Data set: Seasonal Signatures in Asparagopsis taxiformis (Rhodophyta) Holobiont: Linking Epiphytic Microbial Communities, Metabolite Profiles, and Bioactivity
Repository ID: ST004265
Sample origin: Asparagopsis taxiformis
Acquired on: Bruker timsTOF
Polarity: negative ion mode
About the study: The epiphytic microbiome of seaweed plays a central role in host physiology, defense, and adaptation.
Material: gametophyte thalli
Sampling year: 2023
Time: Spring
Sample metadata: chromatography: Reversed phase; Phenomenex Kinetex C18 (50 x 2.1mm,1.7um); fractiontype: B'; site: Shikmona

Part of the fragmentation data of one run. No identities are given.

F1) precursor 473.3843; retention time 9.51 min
m/z	height
473.383	1000

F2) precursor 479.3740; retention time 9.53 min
m/z	height
126.907	1000

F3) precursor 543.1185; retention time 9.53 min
m/z	height
126.905	1000

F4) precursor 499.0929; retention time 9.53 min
m/z	height
255.236	1000
365.182	1000

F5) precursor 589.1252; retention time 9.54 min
m/z	height
112.986	353
126.906	1000
533.342	459

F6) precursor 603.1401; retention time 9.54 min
m/z	height
126.905	1000

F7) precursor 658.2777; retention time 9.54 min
m/z	height
126.905	1000
373.100	51

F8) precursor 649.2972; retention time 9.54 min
m/z	height
126.904	1000

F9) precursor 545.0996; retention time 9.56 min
m/z	height
126.904	854
467.227	1000
529.194	771

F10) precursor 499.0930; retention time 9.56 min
m/z	height
126.904	825
365.167	737
365.179	790
404.324	1000

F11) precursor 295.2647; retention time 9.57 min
m/z	height
295.265	1000

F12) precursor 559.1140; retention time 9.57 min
m/z	height
116.928	812
126.905	1000
227.198	565

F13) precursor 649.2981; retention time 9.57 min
m/z	height
126.905	1000
476.330	451

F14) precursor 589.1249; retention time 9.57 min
m/z	height
112.985	1000
116.928	682
533.342	742
535.350	955

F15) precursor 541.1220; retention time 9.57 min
m/z	height
126.905	1000

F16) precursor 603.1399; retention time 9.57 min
m/z	height
126.905	1000
270.252	159

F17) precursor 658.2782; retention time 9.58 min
m/z	height
126.905	1000
196.842	41
347.221	41
370.572	39

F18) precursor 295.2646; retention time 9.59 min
m/z	height
295.265	1000

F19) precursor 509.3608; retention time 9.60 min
m/z	height
509.255	1000

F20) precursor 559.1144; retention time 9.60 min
m/z	height
126.904	1000
402.941	822

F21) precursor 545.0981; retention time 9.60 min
m/z	height
126.905	1000
153.019	494
170.845	641

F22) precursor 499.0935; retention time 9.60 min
m/z	height
126.904	1000
365.191	431

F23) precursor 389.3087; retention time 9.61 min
m/z	height
329.290	1000

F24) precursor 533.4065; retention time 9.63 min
m/z	height
126.906	171
387.270	41
473.343	35
473.385	1000
474.389	445
475.390	54

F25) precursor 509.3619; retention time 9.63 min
m/z	height
509.260	1000

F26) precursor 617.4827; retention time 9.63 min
m/z	height
126.897	177
126.905	457
363.187	892
365.183	250
531.374	1000
532.373	190
533.378	289
601.448	983
602.460	233
617.488	233

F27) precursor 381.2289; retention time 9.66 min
m/z	height
311.150	290
381.226	1000

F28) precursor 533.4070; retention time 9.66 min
m/z	height
126.905	76
387.275	31
473.384	1000
474.387	289
475.378	92

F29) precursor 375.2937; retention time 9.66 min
m/z	height
281.248	1000

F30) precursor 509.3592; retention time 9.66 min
m/z	height
126.904	1000
